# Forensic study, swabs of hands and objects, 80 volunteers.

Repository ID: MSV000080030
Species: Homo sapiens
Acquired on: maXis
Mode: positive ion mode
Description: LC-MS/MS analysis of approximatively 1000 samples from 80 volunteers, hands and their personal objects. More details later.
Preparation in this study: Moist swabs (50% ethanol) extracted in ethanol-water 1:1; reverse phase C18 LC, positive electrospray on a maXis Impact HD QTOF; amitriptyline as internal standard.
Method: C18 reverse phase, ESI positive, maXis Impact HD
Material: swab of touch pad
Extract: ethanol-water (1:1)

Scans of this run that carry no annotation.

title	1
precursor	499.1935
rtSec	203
m/z       Height
85.028    12
89.056    12
125.093   11
142.127   11
150.087   16
151.041   21
152.039   12
169.050   12
181.052   12
181.083   11
183.058   11
191.073   12
197.032   11
213.119   11
216.124   11
221.102   12
225.108   13
254.169   12
263.059   11
285.132   13
296.128   13
309.122   13
319.110   12
368.697   16
369.141   11
371.048   11
378.142   11
381.233   12
385.242   11
407.156   17
433.141   11
450.160   12
479.784   11
496.208   16
497.265   12
499.190   100
//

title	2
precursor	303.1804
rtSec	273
m/z       Height
87.079    48
91.054    43
93.070    44
97.067    41
106.987   40
115.040   90
123.085   39
135.119   46
137.062   55
137.124   43
143.020   44
149.066   43
153.125   94
153.156   49
159.008   41
163.033   40
169.143   40
171.139   100
172.143   38
180.048   51
199.113   43
211.098   41
218.148   40
223.103   49
230.189   40
243.936   46
249.070   42
253.130   43
259.172   53
280.025   43
281.100   43
285.169   49
287.173   43
287.209   49
291.158   40
297.120   44
//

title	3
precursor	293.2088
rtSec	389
m/z       Height
109.117   7
119.086   7
121.985   8
123.118   11
125.096   11
147.078   8
151.107   14
155.104   10
157.101   12
161.065   13
162.058   12
169.107   16
169.125   12
179.070   7
185.013   11
200.158   13
209.118   9
219.180   7
224.188   8
229.162   9
231.219   8
247.201   12
251.019   10
260.152   11
265.120   10
270.053   7
274.079   6
277.180   10
277.218   15
293.210   100
//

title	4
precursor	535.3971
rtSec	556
m/z       Height
86.095    6
95.083    12
127.152   6
141.126   6
157.106   7
159.080   6
167.105   7
175.034   7
175.155   7
177.110   6
207.103   6
233.194   8
233.227   6
249.152   6
249.934   6
263.206   6
264.204   6
264.282   6
267.228   6
304.197   6
308.962   9
342.201   6
347.239   8
355.283   48
356.288   7
363.168   7
377.269   13
378.266   9
385.371   7
390.225   6
469.328   11
519.454   11
521.434   6
533.415   21
533.499   8
535.398   100
//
